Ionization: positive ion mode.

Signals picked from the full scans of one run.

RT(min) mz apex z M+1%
17.01 321.311 4.3e1 - -
17.01 808.542 3.8e1 1 42
17.02 461.323 1.1e2 1 31
17.02 542.397 6.2e1 1 50
17.02 645.404 4.5e1 - -
17.02 479.332 3.3e1 - -
17.03 502.361 5.0e1 1 52
17.03 811.547 3.5e1 - -
17.04 658.414 8.3e1 - -
17.04 720.410 7.8e1 - -
17.04 800.484 4.9e1 - -
17.04 772.494 4.4e1 - -
17.04 759.419 4.1e1 - -
17.04 692.415 3.6e1 - -
17.05 698.449 1.2e2 1 51
17.05 851.257 8.2e1 - -
17.06 536.164 1.0e2 1 51
17.06 850.249 8.6e1 - -
17.06 610.182 7.6e1 1 61
17.06 454.422 5.4e1 - -
17.07 144.983 1.2e2 - -
17.07 102.076 6.8e1 - -
17.09 105.956 4.7e1 - -
17.10 190.958 3.8e1 - -
17.11 655.271 4.1e1 - -
17.12 517.300 1.3e2 - -
17.12 981.645 3.5e1 - -
17.12 529.383 6.8e1 - -
17.12 520.308 4.6e1 - -
17.13 956.623 1.4e2 - -
17.13 595.472 1.1e2 1 44
17.13 928.575 8.7e1 - -
17.13 569.421 7.6e1 - -
17.13 621.269 6.5e1 - -
17.13 489.353 5.4e1 - -
17.14 961.580 4.3e1 - -
17.14 980.624 4.1e1 1 69
17.14 188.958 3.7e1 - -
17.15 982.644 4.3e1 1 62
17.15 109.101 4.2e1 - -
17.16 111.117 1.3e2 1 10
17.16 371.315 9.3e1 - -
17.16 1043.483 7.6e1 - -
17.16 1045.488 7.2e1 1 58
17.16 354.331 5.6e1 - -
17.16 125.133 5.6e1 - -
17.16 642.529 5.5e1 1 61
17.16 324.329 5.4e1 - -
17.17 391.283 1.2e2 - -
17.17 419.315 1.1e2 1 35
17.17 975.549 9.0e1 1 63
17.17 142.097 7.0e1 - -
17.17 149.024 4.7e1 - -
17.17 639.289 4.6e1 1 56
17.17 596.478 4.6e1 - -
17.17 782.652 3.7e1 - -
17.17 651.277 3.5e1 - -
17.17 328.271 3.4e1 - -
17.17 609.298 1.0e2 - -
17.18 267.267 6.9e1 - -
17.18 336.262 6.4e1 - -
17.18 518.300 5.6e1 - -
17.18 588.464 3.6e1 - -
17.18 1044.495 3.5e1 - -
17.19 489.359 5.4e1 - -
17.20 980.638 4.9e1 - -
17.20 520.299 4.1e1 1 40
17.22 757.528 3.7e1 1 49
17.23 653.278 3.9e1 1 38
17.24 146.982 5.7e1 - -
17.24 621.269 4.4e1 - -
17.24 933.527 3.4e1 - -
17.25 190.958 4.4e1 - -
17.28 928.567 1.1e2 - -
17.28 327.251 5.9e1 - -
17.28 1043.477 4.9e1 - -
17.32 888.533 6.9e1 1 49
17.34 569.416 6.7e1 - -
17.35 108.907 9.3e1 - -
17.35 106.908 9.2e1 - -
17.35 188.959 5.1e1 - -
17.35 102.075 4.8e1 - -
17.36 888.527 7.5e1 - -
17.36 929.569 6.4e1 - -
17.38 848.500 7.4e1 - -
17.39 853.453 3.4e1 - -
17.41 860.666 4.0e1 - -
17.43 816.641 5.2e1 1 43
17.43 658.421 4.9e1 1 33
17.43 236.963 3.7e1 - -
17.44 787.478 1.3e2 1 44
17.44 698.445 7.2e1 1 48
17.44 501.355 5.6e1 - -
17.44 731.508 5.5e1 - -
17.44 722.434 4.1e1 - -
17.44 833.589 3.8e1 - -
17.45 855.418 1.4e2 1 47
17.45 740.494 1.0e2 1 43
17.45 772.499 8.9e1 - -
17.45 700.459 6.3e1 1 56
